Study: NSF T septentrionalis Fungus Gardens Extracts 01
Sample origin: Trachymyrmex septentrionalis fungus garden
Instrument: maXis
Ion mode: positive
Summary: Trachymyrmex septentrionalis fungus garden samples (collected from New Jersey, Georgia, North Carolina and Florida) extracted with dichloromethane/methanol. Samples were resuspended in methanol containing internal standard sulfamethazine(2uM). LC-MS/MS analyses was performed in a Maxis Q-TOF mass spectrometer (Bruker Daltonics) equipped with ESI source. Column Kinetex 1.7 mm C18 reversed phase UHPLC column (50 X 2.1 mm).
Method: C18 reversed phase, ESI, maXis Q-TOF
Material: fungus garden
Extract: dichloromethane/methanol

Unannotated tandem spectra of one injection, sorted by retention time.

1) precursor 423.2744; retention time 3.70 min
177.1103 968
194.1247 801
195.1185 938
199.0935 564
203.1468 572
207.1084 564
215.1056 739
221.1381 961
233.0914 770
242.7946 610
262.1245 679
278.1975 831
280.8837 579
284.1373 831
308.1366 618
340.9809 602
361.0413 808
375.2239 625
380.2529 618
382.2087 762
403.1988 755
403.2432 999

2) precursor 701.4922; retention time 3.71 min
317.1180 10
320.1282 9
344.0817 9
358.1774 10
369.0654 10
386.2051 12
407.6606 11
427.0976 9
440.8226 9
465.1193 14
467.1837 11
475.3046 9
492.2968 9
496.9270 11
533.2084 9
559.9606 9
562.1570 12
566.2073 13
600.1973 11
627.1622 9
634.8847 10
701.4943 999

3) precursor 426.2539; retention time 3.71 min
186.9860 252
195.0085 354
196.0927 417
200.9368 369
205.0790 315
239.0688 451
270.9925 359
286.9930 407
299.1171 383
310.9721 451
312.9135 306
330.2163 257
353.1956 335
359.2407 398
365.1418 437
382.9738 291
388.1205 267
403.2094 999
403.7147 393
409.1450 684
409.2369 349
424.7141 344

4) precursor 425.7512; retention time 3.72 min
170.9936 538
195.0416 519
216.1384 923
220.1167 971
222.1255 884
225.1211 567
229.1049 557
249.0423 999
249.0811 615
285.9278 711
287.9561 961
303.1382 865
306.3755 557
310.1223 884
312.0420 730
329.1269 567
347.1355 519
363.2602 663
385.2611 711
387.2724 548
409.0340 807
409.2047 528

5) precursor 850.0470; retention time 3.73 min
186.0952 72
302.1100 54
317.1660 87
490.9903 58
518.9719 63
519.2429 52
542.5832 64
582.4266 55
583.2823 54
640.5897 65
644.0488 53
654.4686 77
660.1096 51
681.5541 53
692.6738 68
704.3232 59
705.2665 63
735.1763 57
808.0030 999
809.0024 230
810.0010 99
819.1227 58

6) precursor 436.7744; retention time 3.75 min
177.1099 492
215.1380 478
222.1276 584
227.1158 739
238.8674 457
239.1472 570
241.1531 886
243.1362 492
249.1321 830
265.1640 711
286.9814 999
295.1450 577
299.9464 816
310.0855 718
312.2440 506
330.1691 549
365.2288 457
377.1828 647
402.0892 457
403.1985 450
404.2157 802
416.0866 457

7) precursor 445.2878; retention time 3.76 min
183.0319 480
194.1060 598
196.0795 611
217.1017 532
218.0967 565
225.0146 683
240.1084 914
240.9671 539
242.1317 743
253.1556 493
257.1579 493
273.0775 657
284.1093 795
296.0487 644
307.1052 618
319.1071 480
341.1431 545
363.1134 559
384.7448 611
399.1186 500
425.2278 999
443.0767 493

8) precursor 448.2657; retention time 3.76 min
198.9603 520
225.1464 473
244.1646 526
246.9664 413
260.1614 706
261.1339 473
263.0745 440
287.1448 446
291.1205 506
342.1597 433
349.1795 466
351.2391 486
396.2249 466
425.2202 999
425.7122 420
445.9836 426

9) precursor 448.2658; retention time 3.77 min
173.0760 635
199.0953 580
203.1180 481
209.1533 722
222.0946 543
225.1210 537
226.1048 543
238.0102 518
247.0840 611
253.0897 852
253.1343 777
259.2015 617
262.1243 999
282.0637 493
301.1194 487
303.1557 703
311.0220 524
317.1717 500
326.0088 537
331.2672 678
342.1526 512
445.2254 586

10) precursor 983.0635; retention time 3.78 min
284.9387 46
534.2238 42
555.1185 46
631.9924 43
680.1447 62
683.2644 40
743.8533 42
745.0209 47
765.8237 43
770.5298 46
785.4554 48
882.5290 52
922.0067 999
923.0045 158
924.0158 128

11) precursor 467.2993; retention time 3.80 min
221.1387 556
225.9405 862
238.0909 781
247.0016 701
269.0078 894
277.9792 580
283.1700 564
293.1394 660
300.8711 814
303.1151 701
308.0424 725
309.1912 612
311.0586 814
327.2027 693
331.1790 604
344.6770 999
367.9868 959
368.1529 604
419.1552 822
422.1585 975
430.1585 902
465.2287 685

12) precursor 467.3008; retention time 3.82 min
177.1115 999
207.2084 421
217.1316 427
238.1536 455
252.0918 584
267.1922 511
268.0064 528
288.1807 471
304.1336 438
323.1470 539
331.2262 415
335.1614 550
353.2138 634
368.1039 500
378.1094 522
430.6658 488
437.2575 539
448.1829 657
448.2287 539
449.8531 438
464.2371 466
464.2796 544

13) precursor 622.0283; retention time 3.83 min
234.1222 118
253.0804 82
279.1356 90
292.1402 77
303.0756 67
312.1595 73
323.1794 99
353.2210 66
388.0848 92
460.7450 126
466.0502 90
473.9215 65
478.9572 72
480.4850 79
516.1699 80
540.0087 101
555.0901 87
575.2309 70
578.2975 84
579.2536 66
601.7845 107
622.0317 999

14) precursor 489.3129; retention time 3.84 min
171.0608 742
177.1081 806
181.0586 852
201.0498 880
212.0828 586
221.1382 733
223.0927 678
246.9017 605
263.1705 697
289.1137 733
313.2042 678
318.0612 779
345.2406 742
347.1888 697
374.9864 669
385.8608 660
386.9847 770
388.0653 953
423.1657 999
426.9799 678
444.2477 660
463.2478 861

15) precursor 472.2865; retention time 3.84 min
170.1006 749
191.1203 883
206.9279 856
218.0790 847
228.0666 651
234.1888 571
237.1869 597
259.1709 669
260.1427 490
266.9841 669
281.0740 758
284.1216 999
304.1218 490
305.7130 562
327.9440 589
331.2267 615
360.2265 749
363.2030 589
371.1968 615
415.2468 589
416.0870 678
435.2545 624

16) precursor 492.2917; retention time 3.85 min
177.1137 999
199.0938 598
204.0676 802
212.0810 566
226.0882 527
249.1702 629
289.9860 542
321.2076 896
329.1642 566
349.1792 629
352.0831 566
397.0744 574
399.0320 535
407.2116 661
430.1869 669
463.2512 732
466.6930 779
471.2469 936
473.0215 786
479.2225 629
489.2925 542

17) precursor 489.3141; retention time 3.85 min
201.0581 897
215.0648 584
217.0860 564
219.0986 496
236.9471 482
237.1679 489
239.1504 999
287.1375 584
302.2007 455
328.9983 679
331.2217 469
335.1710 571
346.4265 700
362.1730 605
364.1032 530
375.1884 476
403.1842 632
419.2249 605
421.9225 550
427.2749 449
479.2508 768
489.3148 469

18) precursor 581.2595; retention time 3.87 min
185.0562 91
237.1115 127
277.0089 80
283.1200 91
306.0173 112
334.1741 487
335.1347 85
345.1154 84
382.1748 321
434.1849 270
435.1986 169
456.5056 84
461.0983 89
481.2379 999
481.3051 92
482.2058 124
482.2538 250
497.2344 145
508.3207 92
531.4895 103
566.7346 86
581.2639 936

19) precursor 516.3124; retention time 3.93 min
236.0792 714
285.0941 597
287.0061 500
297.1526 423
321.2075 430
331.2163 534
332.0006 624
347.1373 492
357.1624 423
359.1467 784
361.0488 555
368.0732 541
395.4801 603
400.1361 589
429.6818 527
459.2930 465
469.2590 735
501.3099 444
513.2774 881
513.3132 437
513.7703 999
514.2779 749

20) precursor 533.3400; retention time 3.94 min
177.1140 309
196.0857 459
213.1170 294
221.1414 999
229.1562 540
274.9030 371
279.1234 326
296.1117 333
306.1560 554
309.1859 298
326.2204 340
329.3564 312
333.2148 431
347.0681 407
364.9965 354
372.2020 361
395.4813 270
420.4531 322
421.1115 312
424.4694 301
501.1646 319
511.1307 284

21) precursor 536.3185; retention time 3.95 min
166.0965 121
178.0338 183
186.1098 110
229.1530 712
231.1652 130
287.1087 119
305.1019 133
311.1494 122
320.9894 112
326.2070 999
331.1917 103
349.1722 150
386.2271 103
393.0141 106
431.0718 121
449.0314 108
473.2627 120
479.2406 139
480.2422 104
499.2965 122
503.3054 120
525.3276 104

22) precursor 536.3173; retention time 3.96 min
195.1156 83
201.1322 75
210.1145 92
228.0656 92
229.1561 543
260.0321 75
262.1303 69
288.8992 85
308.1951 95
310.0354 69
310.0924 68
326.2066 999
327.2088 174
353.1945 70
353.9007 75
367.1975 81
371.2124 97
393.4303 95
400.0759 73
478.1577 89
483.3364 111
499.1915 92

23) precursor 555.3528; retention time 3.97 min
221.1403 198
254.1095 111
263.1394 690
266.0179 89
326.2100 270
337.2080 105
359.1232 86
360.1925 999
375.0251 107
388.8957 133
390.9004 116
395.1660 124
397.2098 101
397.2568 117
406.9119 198
407.9271 103
420.9932 101
446.2126 91
495.0380 88
502.2144 88
523.2750 116
553.2968 90

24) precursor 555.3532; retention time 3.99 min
177.1135 234
196.0852 142
220.1280 165
228.1367 130
263.1449 508
265.1649 161
326.2083 777
327.2173 120
343.1773 127
347.1768 141
354.1757 126
360.1939 999
385.9091 125
395.4717 155
407.1007 130
410.2530 157
430.1050 133
430.8644 148
435.2440 146
453.4750 204
476.1731 126
524.2457 151

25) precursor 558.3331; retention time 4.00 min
183.1161 48
188.0942 49
196.1301 44
200.0937 71
229.1582 53
233.0772 51
263.1371 538
264.1407 80
301.0174 40
305.1623 55
326.2070 260
328.2155 45
342.3440 63
348.1869 121
349.2007 43
360.1912 999
361.1936 118
423.3034 43
433.9655 50
448.2143 109
461.2715 460
525.2997 49

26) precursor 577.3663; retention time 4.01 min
177.1179 448
239.1508 524
264.1588 507
281.0732 480
305.1481 649
305.9528 568
326.1953 518
364.1204 529
382.1773 442
404.1988 459
432.2137 464
464.1679 590
464.1844 671
473.6798 628
477.2451 824
499.5996 448
511.2430 475
531.2505 999
532.2441 606
563.7427 502
570.3380 590
574.8143 540

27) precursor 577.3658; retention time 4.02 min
212.1362 338
241.1586 331
284.1854 389
309.1341 283
349.1213 320
360.1902 477
382.1525 360
391.1910 518
397.2470 363
400.1859 595
434.9644 356
449.7603 272
464.1746 518
470.6934 363
477.2363 400
495.2569 999
507.2911 301
522.1890 360
528.2511 290
548.2546 279
551.3002 312
561.2654 356

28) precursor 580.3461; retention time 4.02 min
183.9887 339
188.1030 454
195.0595 373
221.1402 717
223.1791 370
265.1808 469
275.1747 320
301.1814 332
383.1847 373
393.2301 515
417.1053 373
418.1922 450
434.1882 400
436.2240 347
451.4834 454
463.2639 328
464.1164 351
465.1774 488
481.2375 999
484.2615 347
577.2568 545
578.2559 961

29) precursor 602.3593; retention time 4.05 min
209.1008 655
221.1433 802
262.9423 631
368.8117 762
391.1818 844
417.2564 999
419.2217 606
457.0658 680
498.4971 704
502.9620 762
505.2620 852
535.3163 819
553.2982 729
562.2471 721
563.2498 827
563.3518 631
563.4504 639
569.3231 614
583.7695 795
585.2735 802
595.3146 999
599.2402 909

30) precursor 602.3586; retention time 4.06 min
175.0971 397
199.1279 402
210.1135 517
221.1381 999
267.0985 351
284.0463 376
309.1170 567
338.1479 567
352.0827 357
359.1413 472
369.0866 447
375.2027 357
390.1656 372
394.8943 532
406.1106 362
409.9263 346
443.0756 412
498.0728 583
507.9953 477
513.1389 362
570.3091 432
589.2576 412

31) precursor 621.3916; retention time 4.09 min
209.1324 788
221.1371 845
243.1207 903
244.1226 836
253.1518 903
263.1383 999
325.0431 874
327.2026 730
342.2448 749
354.0273 980
368.8458 768
384.2146 701
428.7357 788
435.2860 941
437.0814 759
442.3120 836
466.8753 759
482.9326 903
520.1596 711
583.0509 730
619.1342 884
619.2225 759

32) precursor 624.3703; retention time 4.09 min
188.1010 76
220.1274 125
252.0985 69
265.1464 68
283.0016 78
318.1314 81
329.1495 68
337.1034 81
404.9910 108
414.1097 95
422.9617 74
437.2544 85
442.2643 80
466.9218 71
479.7486 80
481.2355 77
488.8909 70
498.5587 78
576.9728 103
620.8123 94
622.0244 999

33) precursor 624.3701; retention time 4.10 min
188.0985 156
199.1201 122
201.1075 137
221.1257 101
248.0933 109
285.1047 130
322.0367 140
331.1677 109
356.9621 100
375.1945 125
376.0226 120
415.0597 95
415.1095 96
415.2528 126
433.9154 95
435.2211 168
475.9883 106
484.0573 108
540.0004 169
561.2307 106
605.9247 101
622.0366 999

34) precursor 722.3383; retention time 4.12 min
172.0916 111
205.1069 128
217.1329 654
218.1308 152
233.1247 249
245.1282 999
246.1417 123
261.1248 372
262.1295 106
304.8438 136
360.1872 391
363.1543 501
364.9752 102
366.7598 127
436.8317 141
449.2463 101
460.2061 347
476.1406 113
536.4009 108
552.0831 98
562.0541 111
673.2831 100

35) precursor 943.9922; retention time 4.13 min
175.1476 87
263.1953 89
360.1847 60
382.9251 73
402.9937 83
421.9982 75
438.1622 63
536.1064 61
577.0514 65
591.0685 67
635.2905 61
637.5281 83
644.8560 90
663.0636 66
748.9476 67
752.8919 76
773.5782 100
788.3124 65
813.1345 79
833.7903 61
914.2371 67
943.9898 999

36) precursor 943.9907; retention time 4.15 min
228.1397 76
228.1655 86
348.2829 88
422.8909 114
427.2042 81
442.4788 71
464.9698 97
506.4401 74
529.0996 71
547.0052 84
595.2839 99
597.2098 82
637.0268 88
649.1810 83
676.7000 81
706.7502 80
725.3491 77
754.5605 120
764.9535 96
803.1304 88
852.9036 88
943.9982 999

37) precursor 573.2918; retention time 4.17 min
185.0970 128
213.1285 79
220.0988 88
229.1226 87
229.1576 76
263.1370 922
264.1445 263
294.0718 84
298.1666 84
321.2089 96
322.2747 77
326.9514 112
346.1947 89
360.1893 999
361.1972 199
362.2099 101
394.0114 89
401.0286 82
419.2185 101
536.3165 97
550.2751 80
556.3887 167

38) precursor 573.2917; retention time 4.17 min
229.1159 69
229.1535 67
233.0635 69
240.0882 70
252.8618 67
254.0414 75
263.1380 999
264.9625 81
265.1299 72
299.9740 84
306.2080 70
326.2023 133
354.0465 76
359.0019 66
360.1934 580
361.1927 151
371.9552 70
394.9588 76
468.9445 85
487.9420 80
530.2343 94
537.2560 86

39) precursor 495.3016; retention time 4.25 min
177.1095 606
218.0969 985
240.1639 542
241.0794 699
243.1231 742
248.1093 657
277.9707 678
316.0556 592
332.0414 720
337.2131 792
346.9302 542
347.1607 628
379.0305 999
388.9606 663
403.1078 621
424.0517 614
424.4697 806
435.1937 535
442.4932 757
468.7486 806
477.9738 557
481.9224 749

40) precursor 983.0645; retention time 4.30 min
299.1423 74
524.0557 84
544.2901 74
570.9062 76
596.8462 57
646.7273 126
647.0380 57
660.6777 65
689.0153 60
737.3662 61
745.2501 86
773.8146 78
793.3030 59
814.4393 77
827.1296 64
846.2048 65
855.1860 58
919.3286 67
922.0137 999
922.9995 224
924.0225 129
972.2211 102

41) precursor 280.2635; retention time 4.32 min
177.0128 81
177.1082 83
192.0249 59
198.0548 42
198.1496 33
198.9665 64
199.0851 89
202.8955 109
205.2234 46
210.1492 129
210.2302 129
211.0624 79
212.0399 93
220.1882 56
221.0159 126
227.0643 64
235.9515 46
238.0602 64
260.9292 54
280.2640 999

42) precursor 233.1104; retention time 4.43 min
218.1604 50
219.1002 189
233.1085 999

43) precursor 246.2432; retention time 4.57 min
184.2166 135
189.1238 171
190.0768 176
220.1788 85
228.2348 213
229.2260 113
244.2068 117
246.2446 999

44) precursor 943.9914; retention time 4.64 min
261.1284 113
323.1268 78
324.0126 115
365.0258 68
396.9415 126
397.2086 74
444.9888 75
462.0192 73
522.3500 76
535.0829 75
537.0980 66
554.2425 130
560.3165 76
576.2200 84
582.9379 70
619.0404 64
624.4040 90
628.0767 67
630.3056 80
804.4251 72
862.6304 65
943.9944 999

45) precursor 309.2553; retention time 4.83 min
182.1558 783
183.1567 58
185.1681 51
209.1673 104
210.0283 70
210.1518 999
211.1122 924
211.1554 201
212.1266 88
212.1523 46
212.2038 60
216.9767 54
222.1158 63
280.2626 55

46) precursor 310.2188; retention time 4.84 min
164.0662 49
182.1573 365
183.1176 65
183.1610 84
193.1076 57
208.8589 60
209.1659 141
210.1501 999
211.1132 834
211.1435 85
212.1167 279
212.9815 42
213.1213 50
234.2210 45
257.1916 48
278.8775 52

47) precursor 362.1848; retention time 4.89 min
168.0155 111
185.0144 746
186.0233 104
203.0251 601
204.0230 178
216.0834 202
221.0323 942
248.1187 787
249.1206 104
257.1230 313
258.1258 131
259.1137 106
267.0897 340
285.0614 270
285.1021 999
286.0716 113
303.0750 363
303.1105 189
321.0763 185
329.2029 100
331.0687 210
345.1527 104

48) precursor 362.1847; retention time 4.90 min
185.0111 632
203.0235 731
203.0668 89
207.0776 80
221.0311 607
222.0400 115
235.1725 76
241.1428 88
248.1150 290
250.1443 91
251.1317 147
255.0881 92
257.1217 645
267.0904 202
285.1013 999
286.0648 82
301.0725 81
303.1084 238
321.0832 130
325.0675 77
331.0678 140
351.1497 112

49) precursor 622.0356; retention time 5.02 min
175.0852 108
221.1381 139
225.1159 131
305.1547 124
309.1569 114
342.1402 85
353.1904 115
401.2153 84
410.1815 87
431.4941 104
433.0223 91
437.2239 93
449.2338 83
456.2029 118
462.5165 87
501.5779 110
525.6138 96
528.5286 107
577.6250 114
579.2986 100
620.3847 142
622.0287 999

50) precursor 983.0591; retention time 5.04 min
300.2099 98
320.0859 82
342.0733 90
359.0229 74
372.9824 66
474.7423 81
486.0131 86
534.2133 105
568.7592 70
592.9155 80
609.7988 82
614.9183 71
660.9828 90
692.6992 72
725.5093 67
771.4363 78
868.0381 77
922.0078 999
923.0215 250
923.1888 77
923.8925 75
937.9130 81

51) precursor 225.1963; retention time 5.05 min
167.0405 84
197.8723 62
225.1960 999

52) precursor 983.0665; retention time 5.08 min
315.0493 93
409.9926 93
425.1592 155
429.0901 117
436.1574 121
444.0745 130
524.5623 98
573.2876 122
602.1305 105
640.1762 129
675.1893 85
781.1993 97
801.0914 96
822.3002 97
842.7427 124
844.0230 95
853.8698 91
868.3452 89
903.2914 90
922.0181 999
923.0195 485
924.0055 205

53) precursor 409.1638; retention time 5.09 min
191.1593 140
200.9562 129
211.1134 85
253.0470 91
259.1310 68
259.2044 73
260.0771 76
263.0668 138
264.0828 67
270.2428 497
286.1055 240
302.1611 101
306.9513 122
317.2033 85
322.2651 82
327.2168 261
331.2189 113
334.0901 122
364.0290 144
392.9872 107
407.2750 99
409.1621 999

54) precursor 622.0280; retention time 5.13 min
274.9544 115
285.1428 100
305.0985 122
305.1367 126
309.1267 118
328.1514 104
341.1069 125
389.1981 105
395.9817 151
401.1238 109
405.9959 98
419.0027 115
430.9367 127
438.2411 143
448.8679 97
479.0069 97
512.7582 139
513.5647 97
540.0150 263
542.6299 115
592.3587 101
622.0255 999

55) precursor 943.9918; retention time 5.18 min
178.9146 114
200.9766 111
302.7849 102
361.2293 107
365.2763 91
378.9787 94
416.2525 116
421.1674 120
425.1524 139
464.9760 123
480.4757 100
487.2266 110
541.0065 153
613.0015 114
627.0446 111
686.0714 122
734.6166 107
747.0067 106
754.9050 92
764.1551 118
797.1511 112
943.9870 999

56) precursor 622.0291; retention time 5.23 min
183.0959 127
203.1648 163
251.0739 124
252.1100 122
273.2296 150
287.1570 184
317.2044 166
318.2152 112
350.9186 135
351.9082 122
359.0402 124
392.9345 153
393.9872 189
414.7910 122
476.0110 121
495.9935 169
497.3472 116
502.3160 149
519.7184 113
520.2734 125
540.0134 311
622.0272 999

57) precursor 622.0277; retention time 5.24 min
187.1542 135
263.0189 124
295.1494 127
302.0666 156
315.0531 115
345.7839 164
346.2047 156
352.9529 125
355.0120 112
358.8374 117
367.2494 140
379.2492 120
396.9991 142
415.0742 168
415.4521 200
454.9854 113
467.0750 124
524.2303 117
527.0581 127
540.0054 296
558.0071 144
622.0297 999

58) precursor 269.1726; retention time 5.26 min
188.1229 87
213.1288 89
227.1564 80
240.2298 999
254.2426 96
255.1967 89
262.0078 79

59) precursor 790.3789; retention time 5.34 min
263.0909 45
267.1224 489
387.1787 999
388.1866 265
389.1893 63
409.1607 732

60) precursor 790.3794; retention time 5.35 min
219.0981 43
267.1201 395
268.1264 81
387.1817 841
388.1839 261
389.1815 71
404.2046 54
409.1622 999

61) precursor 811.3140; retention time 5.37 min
228.9860 52
284.2502 48
342.9021 48
367.2812 44
402.1244 43
409.1592 151
410.1640 47
425.1382 999
426.1387 175
427.1281 107
520.2039 46
630.0186 52
670.0337 79
677.6938 45
680.6313 65
702.8742 48
787.1442 42
808.4053 40
808.5699 41

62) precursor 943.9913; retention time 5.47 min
193.1610 115
215.1497 153
231.1738 142
235.1983 104
240.1834 103
255.2723 130
295.2388 195
313.2514 163
337.1361 126
337.2637 181
343.2030 121
365.3219 113
400.2385 108
409.3540 153
421.3465 667
422.3475 280
439.3548 999
440.3580 418
441.3717 134
447.9748 121
638.8410 111
943.9864 420

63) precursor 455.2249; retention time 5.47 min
198.0193 88
202.1167 143
209.0262 162
215.0603 147
217.0033 189
225.0447 130
239.1475 122
241.1464 137
244.1336 139
245.1085 172
246.0071 174
271.0841 139
273.1493 114
279.8929 179
283.0412 208
284.2500 120
304.2627 92
322.9917 90
342.0003 97
350.1310 141
413.0776 74
455.2237 999
